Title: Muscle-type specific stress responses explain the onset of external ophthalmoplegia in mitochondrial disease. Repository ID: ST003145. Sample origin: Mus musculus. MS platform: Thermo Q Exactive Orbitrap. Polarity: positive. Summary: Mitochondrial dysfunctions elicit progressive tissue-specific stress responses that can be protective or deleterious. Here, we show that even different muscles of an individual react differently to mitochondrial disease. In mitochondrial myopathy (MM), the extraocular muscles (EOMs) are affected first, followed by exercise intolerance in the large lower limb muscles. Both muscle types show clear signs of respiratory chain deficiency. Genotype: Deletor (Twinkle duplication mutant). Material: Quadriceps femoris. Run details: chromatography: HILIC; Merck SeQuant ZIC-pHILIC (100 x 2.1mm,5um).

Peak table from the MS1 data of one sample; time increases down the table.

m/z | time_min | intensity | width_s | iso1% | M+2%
208.154 | 8.26 | 1.5e5 | 16 | - | -
354.780 | 8.28 | 3.3e5 | 36 | - | -
462.768 | 8.30 | 1.5e5 | 32 | - | -
74.097 | 8.32 | 2.5e6 | 5 | - | -
138.920 | 8.32 | 1.7e6 | 32 | - | -
176.814 | 8.34 | 1.9e5 | 20 | - | -
360.814 | 8.36 | 4.2e5 | 42 | - | -
203.139 | 8.36 | 2.5e5 | 13 | - | -
202.180 | 8.38 | 1.9e6 | 23 | - | -
59.061 | 8.38 | 1.1e6 | 31 | - | -
134.118 | 8.38 | 7.7e5 | 15 | - | -
293.063 | 8.38 | 6.4e5 | 11 | - | -
150.078 | 8.38 | 2.5e5 | 13 | - | -
171.090 | 8.38 | 2.0e5 | 11 | - | -
315.166 | 8.38 | 1.5e5 | 10 | - | -
282.120 | 8.39 | 2.9e6 | 13 | 13 | -
460.770 | 8.39 | 3.3e5 | 41 | - | -
138.920 | 8.41 | 1.9e6 | 5 | - | -
131.082 | 8.41 | 1.3e6 | 10 | - | -
156.102 | 8.41 | 2.3e5 | 13 | - | -
246.004 | 8.41 | 2.2e5 | 11 | - | -
180.878 | 8.41 | 1.7e5 | 9 | - | -
403.182 | 8.43 | 2.6e5 | 12 | - | -
139.123 | 8.43 | 1.6e5 | 9 | - | -
116.066 | 8.45 | 2.6e6 | 10 | - | -
94.926 | 8.45 | 3.2e5 | 14 | - | -
212.103 | 8.45 | 2.6e5 | 14 | - | -
232.124 | 8.47 | 2.8e6 | 10 | 20 | -
180.872 | 8.47 | 2.4e6 | 60 | - | -
299.172 | 8.47 | 2.2e6 | 13 | 18 | -
262.129 | 8.47 | 2.0e6 | 10 | - | -
241.130 | 8.47 | 9.2e5 | 13 | 15 | -
238.876 | 8.47 | 8.7e5 | 30 | - | -
116.065 | 8.47 | 7.9e5 | 15 | - | -
157.097 | 8.47 | 7.3e5 | 15 | - | -
191.626 | 8.47 | 7.2e5 | 5 | - | -
282.147 | 8.47 | 7.0e5 | 9 | - | -
185.092 | 8.47 | 5.9e5 | 8 | - | -
369.177 | 8.47 | 4.0e5 | 10 | - | -
158.087 | 8.47 | 3.2e5 | 3 | - | -
786.163 | 8.47 | 2.8e5 | 10 | - | -
231.170 | 8.49 | 9.4e5 | 12 | - | -
249.947 | 8.49 | 8.4e5 | 9 | - | -
391.895 | 8.49 | 7.7e5 | 10 | - | -
285.156 | 8.49 | 7.2e5 | 9 | - | -
327.159 | 8.49 | 6.1e5 | 13 | - | -
385.861 | 8.49 | 4.8e5 | 9 | - | -
467.806 | 8.49 | 2.7e5 | 10 | - | -
387.859 | 8.49 | 2.4e5 | 7 | - | -
231.134 | 8.51 | 1.7e6 | 8 | 13 | -
291.939 | 8.51 | 1.5e6 | 10 | - | -
429.851 | 8.51 | 6.2e5 | 10 | - | -
491.851 | 8.51 | 4.6e5 | 10 | - | -
191.982 | 8.53 | 1.1e6 | 8 | - | -
154.027 | 8.53 | 3.7e5 | 8 | - | -
208.064 | 8.53 | 2.7e5 | 12 | - | -
263.132 | 8.53 | 2.6e5 | 16 | - | -
393.893 | 8.53 | 2.3e5 | 9 | - | -
691.763 | 8.53 | 2.2e5 | 8 | - | -
345.002 | 8.53 | 2.2e5 | 6 | - | -
653.807 | 8.53 | 1.9e5 | 8 | - | -
247.949 | 8.55 | 3.0e6 | 12 | 6 | -
189.124 | 8.55 | 1.7e6 | 13 | 9 | -
372.752 | 8.55 | 1.4e6 | 44 | - | -
116.037 | 8.55 | 1.2e6 | 12 | - | -
329.895 | 8.55 | 1.1e6 | 12 | - | -
116.077 | 8.55 | 9.4e5 | 13 | - | -
116.063 | 8.55 | 7.2e5 | 10 | - | -
116.079 | 8.55 | 6.0e5 | 12 | - | -
591.807 | 8.55 | 4.6e5 | 10 | - | -
331.893 | 8.55 | 3.6e5 | 8 | - | -
150.113 | 8.55 | 3.2e5 | 13 | - | -
227.080 | 8.55 | 2.7e5 | 12 | - | -
287.135 | 8.55 | 2.6e5 | 12 | - | -
531.805 | 8.55 | 2.2e5 | 10 | - | -
212.852 | 8.55 | 2.1e5 | 55 | - | -
339.836 | 8.55 | 1.9e5 | 21 | - | -
172.170 | 8.57 | 1.5e6 | 27 | - | -
116.078 | 8.57 | 7.7e5 | 13 | - | -
117.077 | 8.57 | 5.9e5 | 7 | - | -
529.807 | 8.57 | 3.2e5 | 16 | - | -
293.937 | 8.57 | 3.2e5 | 12 | - | -
374.750 | 8.57 | 2.8e5 | 17 | - | -
431.849 | 8.57 | 2.4e5 | 12 | - | -
305.093 | 8.59 | 1.5e6 | 9 | 14 | -
133.061 | 8.59 | 1.1e6 | 19 | - | -
454.698 | 8.59 | 2.8e5 | 29 | - | -
342.828 | 8.59 | 1.6e5 | 10 | - | -
94.954 | 8.59 | 1.6e5 | 23 | - | -
260.161 | 8.61 | 9.9e5 | 12 | - | -
115.050 | 8.61 | 4.2e5 | 19 | - | -
171.017 | 8.61 | 3.3e5 | 20 | - | -
329.218 | 8.61 | 2.5e5 | 9 | - | -
134.081 | 8.63 | 4.1e5 | 9 | - | -
131.163 | 8.63 | 3.7e5 | 15 | - | -
298.117 | 8.63 | 2.7e5 | 6 | - | -
240.874 | 8.63 | 2.4e5 | 17 | - | -
267.111 | 8.63 | 1.9e5 | 9 | - | -
278.837 | 8.63 | 1.5e5 | 7 | - | -
370.754 | 8.65 | 2.7e6 | 44 | - | -
190.144 | 8.65 | 1.9e6 | 12 | 12 | -
230.152 | 8.65 | 1.5e6 | 13 | - | -
459.967 | 8.65 | 5.0e5 | 14 | - | -
58.065 | 8.65 | 3.2e5 | 8 | - | -
57.288 | 8.65 | 2.8e5 | 10 | - | -
144.982 | 8.65 | 2.3e5 | 12 | - | -
552.656 | 8.65 | 2.1e5 | 21 | - | -
580.698 | 8.65 | 2.0e5 | 6 | - | -
176.869 | 8.67 | 1.4e6 | 35 | - | -
72.081 | 8.67 | 8.2e5 | 13 | - | -
514.700 | 8.67 | 7.2e5 | 31 | - | -
220.191 | 8.67 | 6.6e5 | 20 | - | -
176.939 | 8.67 | 2.9e5 | 21 | - | -
614.656 | 8.67 | 2.7e5 | 15 | - | -
642.697 | 8.67 | 2.2e5 | 21 | - | -
439.792 | 8.67 | 1.4e5 | 13 | - | -
90.091 | 8.69 | 2.8e6 | 6 | - | -
203.223 | 8.69 | 8.3e5 | 20 | - | -
245.186 | 8.69 | 6.2e5 | 9 | - | -
229.170 | 8.69 | 5.9e5 | 9 | - | -
701.978 | 8.69 | 3.8e5 | 8 | - | -
243.109 | 8.69 | 3.7e5 | 12 | - | -
178.090 | 8.69 | 3.1e5 | 6 | - | -
142.086 | 8.69 | 3.1e5 | 9 | - | -
132.077 | 8.69 | 3.0e5 | 14 | - | -
422.011 | 8.69 | 2.7e5 | 9 | - | -
146.081 | 8.70 | 2.1e6 | 8 | - | -
626.066 | 8.70 | 1.5e6 | 10 | 18 | -
176.867 | 8.70 | 1.1e6 | 48 | - | -
360.011 | 8.70 | 9.6e5 | 13 | - | -
664.022 | 8.70 | 7.3e5 | 9 | - | -
255.134 | 8.70 | 5.8e5 | 7 | - | -
198.089 | 8.70 | 5.0e5 | 9 | - | -
232.041 | 8.70 | 4.9e5 | 10 | - | -
219.134 | 8.70 | 2.9e5 | 9 | - | -
176.862 | 8.70 | 2.3e5 | 7 | - | -
362.009 | 8.70 | 1.9e5 | 7 | - | -
152.057 | 8.72 | 2.6e6 | 10 | - | -
148.097 | 8.72 | 1.2e6 | 9 | - | -
313.151 | 8.72 | 1.0e6 | 8 | 16 | -
147.044 | 8.72 | 7.7e5 | 10 | - | -
247.166 | 8.72 | 5.3e5 | 9 | - | -
225.132 | 8.72 | 3.8e5 | 16 | - | -
176.814 | 8.72 | 2.7e5 | 6 | - | -
415.747 | 8.72 | 1.6e5 | 7 | - | -
343.234 | 8.74 | 2.7e6 | 9 | 19 | -
395.905 | 8.74 | 1.4e6 | 10 | - | -
144.066 | 8.74 | 8.4e5 | 6 | - | -
123.044 | 8.74 | 6.3e5 | 13 | - | -
119.049 | 8.74 | 5.2e5 | 10 | - | -
158.093 | 8.74 | 2.8e5 | 7 | - | -
136.062 | 8.74 | 2.4e5 | 5 | - | -
397.967 | 8.74 | 2.1e5 | 10 | - | -
353.913 | 8.74 | 2.0e5 | 6 | - | -
358.217 | 8.76 | 2.2e6 | 9 | - | -
255.145 | 8.76 | 1.1e6 | 7 | - | -
495.862 | 8.76 | 9.9e5 | 12 | - | -
369.214 | 8.76 | 9.1e5 | 10 | - | -
397.904 | 8.76 | 6.0e5 | 7 | - | -
280.828 | 8.76 | 4.4e5 | 20 | - | -
377.791 | 8.76 | 3.8e5 | 16 | - | -
457.906 | 8.78 | 1.9e6 | 10 | - | -
172.121 | 8.78 | 1.4e6 | 10 | - | -
557.862 | 8.78 | 9.6e5 | 10 | - | -
140.918 | 8.78 | 7.8e5 | 15 | - | -
351.915 | 8.78 | 7.5e5 | 9 | - | -
259.991 | 8.78 | 5.7e5 | 8 | - | -
166.053 | 8.80 | 1.4e6 | 8 | - | -
540.743 | 8.80 | 9.3e5 | 34 | - | -
357.949 | 8.80 | 8.2e5 | 8 | - | -
162.098 | 8.82 | 2.0e6 | 10 | - | -
578.699 | 8.82 | 8.2e5 | 22 | - | -
478.743 | 8.84 | 2.5e6 | 29 | - | -
638.701 | 8.84 | 2.4e6 | 35 | - | -
280.149 | 8.84 | 5.9e5 | 6 | - | -
416.742 | 8.86 | 1.8e6 | 24 | - | -
640.700 | 8.86 | 1.4e6 | 35 | - | -
440.787 | 8.86 | 1.4e6 | 15 | - | -
102.091 | 8.86 | 8.3e5 | 15 | - | -
85.028 | 8.86 | 7.4e5 | 7 | - | -
516.698 | 8.86 | 5.0e5 | 12 | - | -
160.146 | 8.88 | 2.1e6 | 13 | - | -
321.239 | 8.88 | 1.6e6 | 7 | - | -
160.349 | 8.88 | 1.2e6 | 12 | - | -
676.657 | 8.88 | 1.1e6 | 26 | - | -
236.838 | 8.88 | 8.5e5 | 20 | - | -
380.784 | 8.88 | 8.3e5 | 23 | - | -
162.333 | 8.88 | 6.6e5 | 13 | - | -
538.745 | 8.90 | 2.3e6 | 34 | - | -
576.701 | 8.90 | 1.7e6 | 35 | - | -
162.169 | 8.90 | 1.7e6 | 15 | - | -
178.951 | 8.90 | 1.2e6 | 12 | - | -
162.144 | 8.90 | 8.9e5 | 9 | - | -
738.657 | 8.90 | 8.7e5 | 14 | - | -
452.700 | 8.90 | 8.6e5 | 33 | - | -
162.277 | 8.90 | 8.3e5 | 14 | - | -
198.089 | 8.90 | 7.9e5 | 10 | - | -
314.796 | 8.90 | 7.7e5 | 10 | - | -
164.119 | 8.92 | 3.0e6 | 14 | - | -
162.056 | 8.92 | 3.0e6 | 15 | - | -
